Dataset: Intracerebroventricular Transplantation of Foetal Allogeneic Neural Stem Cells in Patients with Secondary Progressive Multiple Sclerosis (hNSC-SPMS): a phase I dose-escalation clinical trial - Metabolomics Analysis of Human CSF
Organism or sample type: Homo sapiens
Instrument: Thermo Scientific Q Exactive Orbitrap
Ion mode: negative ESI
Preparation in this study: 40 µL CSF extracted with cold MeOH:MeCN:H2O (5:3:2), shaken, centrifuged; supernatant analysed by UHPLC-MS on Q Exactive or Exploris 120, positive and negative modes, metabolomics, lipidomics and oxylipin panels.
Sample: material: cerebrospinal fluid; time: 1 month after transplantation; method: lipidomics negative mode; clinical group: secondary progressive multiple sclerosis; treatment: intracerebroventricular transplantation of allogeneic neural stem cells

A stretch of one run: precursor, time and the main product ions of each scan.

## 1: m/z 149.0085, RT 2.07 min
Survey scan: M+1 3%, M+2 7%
- big peaks, over 30%: 149.0085
- small peaks, up to 10%: 59.9657; 74.9893; 79.0165; 92.9999

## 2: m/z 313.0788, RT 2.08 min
- big peaks, over 30%: 91.0207
- mid-size peaks, 10 to 30%: 74.9893; 92.9999; 223.0281
- small peaks, up to 10%: 297.0478

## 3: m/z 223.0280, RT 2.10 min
- big peaks, over 30%: 223.0280
- small peaks, up to 10%: 74.9894; 92.9999; 149.0085; 206.9967

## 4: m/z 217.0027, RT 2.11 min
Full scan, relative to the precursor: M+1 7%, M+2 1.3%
- big peaks, over 30%: 59.0124; 174.9915
- mid-size peaks, 10 to 30%: 217.0029

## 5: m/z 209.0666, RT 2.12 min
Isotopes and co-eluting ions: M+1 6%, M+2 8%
- big peaks, over 30%: 149.0085
- small peaks, up to 10%: 92.9998; 132.8221; 150.9876; 167.0192

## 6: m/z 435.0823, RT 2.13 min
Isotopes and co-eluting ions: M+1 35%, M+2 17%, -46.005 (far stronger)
- big peaks, over 30%: 59.0123; 282.9959; 299.0271
- mid-size peaks, 10 to 30%: 81.5902; 92.8497; 108.2839; 109.3766; 277.5374
- small peaks, up to 10%: 56.2741

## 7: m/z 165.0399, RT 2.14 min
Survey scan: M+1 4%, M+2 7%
- big peaks, over 30%: 149.0085
- mid-size peaks, 10 to 30%: 165.0399
- small peaks, up to 10%: 74.9893; 91.0207; 92.9999

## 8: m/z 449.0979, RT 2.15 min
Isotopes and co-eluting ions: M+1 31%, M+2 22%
- big peaks, over 30%: 208.9768; 282.9962; 299.0272; 342.9619
- mid-size peaks, 10 to 30%: 119.9229; 195.0221; 244.1275

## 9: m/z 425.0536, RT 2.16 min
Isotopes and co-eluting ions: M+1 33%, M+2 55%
- big peaks, over 30%: 58.3134; 59.0578; 95.0227; 149.6819; 150.2120; 217.4649; 332.5029

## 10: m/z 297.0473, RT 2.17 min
- big peaks, over 30%: 149.0085; 264.9851; 297.0473
- mid-size peaks, 10 to 30%: 281.0179
- small peaks, up to 10%: 53.8954; 69.9633; 177.0153

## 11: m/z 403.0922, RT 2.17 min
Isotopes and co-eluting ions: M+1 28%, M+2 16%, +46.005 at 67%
- big peaks, over 30%: 264.9848; 313.0427
- mid-size peaks, 10 to 30%: 89.0415; 281.0160; 297.0125; 299.0262; 387.0607
- small peaks, up to 10%: 131.8490; 165.0040; 194.9204; 222.9904; 238.1737; 282.9944; 314.2473

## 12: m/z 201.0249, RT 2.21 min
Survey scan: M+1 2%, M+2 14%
- big peaks, over 30%: 59.0124
- mid-size peaks, 10 to 30%: 201.0248
- small peaks, up to 10%: 157.0346; 159.0140

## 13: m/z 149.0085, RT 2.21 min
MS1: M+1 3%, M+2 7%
- big peaks, over 30%: 149.0085
- small peaks, up to 10%: 74.9893; 92.9999

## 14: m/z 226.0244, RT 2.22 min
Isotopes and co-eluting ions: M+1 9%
- big peaks, over 30%: 226.0260
- small peaks, up to 10%: 55.9363; 74.9893; 76.9863; 92.9998; 93.8704; 93.9990; 94.9967; 130.8241; 149.0081; 150.0081; 151.0053; 166.0400; 209.9758; 209.9945

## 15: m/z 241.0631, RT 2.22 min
- big peaks, over 30%: 225.0251
- mid-size peaks, 10 to 30%: 223.0281
- small peaks, up to 10%: 91.0207

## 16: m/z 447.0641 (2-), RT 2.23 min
- big peaks, over 30%: 223.0279; 225.0069
- mid-size peaks, 10 to 30%: 208.9761
- small peaks, up to 10%: 55.2225; 59.5634; 92.6213; 107.3814; 131.2071; 175.3024; 179.2010; 179.2824; 283.2908; 357.0136; 466.2144

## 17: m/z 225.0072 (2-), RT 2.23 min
- big peaks, over 30%: 74.9893; 76.9862; 92.9998; 149.0085; 151.0053; 208.9749; 208.9938; 243.0359
- mid-size peaks, 10 to 30%: 94.9966; 165.0397

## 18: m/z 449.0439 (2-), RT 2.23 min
- big peaks, over 30%: 282.9945; 299.0264; 449.0463
- mid-size peaks, 10 to 30%: 208.9755; 225.0077; 268.9435; 342.9626; 358.9939; 389.0770
- small peaks, up to 10%: 59.0124; 87.1795; 158.9562; 167.2957; 240.7102; 266.9660; 269.0764; 282.8311; 301.0067; 344.4173; 373.0427; 377.0030; 424.4761

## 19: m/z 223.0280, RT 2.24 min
- big peaks, over 30%: 223.0280
- small peaks, up to 10%: 74.9893; 92.9998; 149.0087; 206.9970

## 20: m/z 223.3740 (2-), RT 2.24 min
- big peaks, over 30%: 74.9893; 92.9999; 149.0087; 206.9964
- mid-size peaks, 10 to 30%: 241.0388

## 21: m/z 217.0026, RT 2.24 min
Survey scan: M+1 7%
- big peaks, over 30%: 59.0124; 174.9917
- mid-size peaks, 10 to 30%: 217.0025
- small peaks, up to 10%: 132.9816

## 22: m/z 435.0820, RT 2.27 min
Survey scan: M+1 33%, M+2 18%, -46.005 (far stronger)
- big peaks, over 30%: 282.9949; 299.0264
- mid-size peaks, 10 to 30%: 59.0125; 208.9762; 389.0773
- small peaks, up to 10%: 218.2146; 266.9640; 373.0466; 378.0892; 421.3271

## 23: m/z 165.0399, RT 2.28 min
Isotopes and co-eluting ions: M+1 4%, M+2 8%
- big peaks, over 30%: 149.0084
- mid-size peaks, 10 to 30%: 165.0399
- small peaks, up to 10%: 74.9893; 91.0206; 92.9999

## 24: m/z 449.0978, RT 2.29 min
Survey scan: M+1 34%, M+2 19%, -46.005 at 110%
- big peaks, over 30%: 282.9955; 299.0267
- mid-size peaks, 10 to 30%: 208.9771; 225.0076; 227.0045; 268.9439; 342.9613; 358.9957
- small peaks, up to 10%: 57.0213; 76.0655; 213.0508; 223.0278; 226.0079; 301.0088; 373.0464; 377.0030; 389.0780; 424.9385

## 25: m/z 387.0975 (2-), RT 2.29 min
- big peaks, over 30%: 297.0474
- mid-size peaks, 10 to 30%: 81.6053; 89.0417; 119.7332; 149.0083; 165.0399; 184.8913; 262.5659; 264.9842; 299.0249
- small peaks, up to 10%: 50.1442; 60.6358; 60.8719; 69.8527; 72.0576; 129.8814

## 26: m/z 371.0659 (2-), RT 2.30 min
- big peaks, over 30%: 89.0414; 149.0083; 223.0282
- small peaks, up to 10%: 69.0994; 81.7385; 84.7719; 100.0553; 100.7513; 100.9252; 101.0666; 118.6302; 118.7837; 156.9984; 181.8508; 196.8220

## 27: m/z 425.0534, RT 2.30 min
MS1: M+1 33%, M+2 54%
- big peaks, over 30%: 53.9220; 55.9965; 129.1514; 160.8423; 192.2454

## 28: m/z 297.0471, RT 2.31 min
- big peaks, over 30%: 149.0085; 264.9844; 297.0474
- mid-size peaks, 10 to 30%: 281.0161
- small peaks, up to 10%: 74.9893; 115.0346; 131.0031; 269.7636; 282.9963; 283.1243

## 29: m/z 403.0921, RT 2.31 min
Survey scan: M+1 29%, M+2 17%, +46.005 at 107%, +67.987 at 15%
- big peaks, over 30%: 264.9844; 313.0420
- mid-size peaks, 10 to 30%: 281.0148; 299.0263
- small peaks, up to 10%: 50.0615; 89.0415; 162.1104; 282.9946; 336.8911; 387.0614

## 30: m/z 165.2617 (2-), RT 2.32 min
- big peaks, over 30%: 149.0085
- small peaks, up to 10%: 74.9893; 91.0207; 92.9999; 150.0082
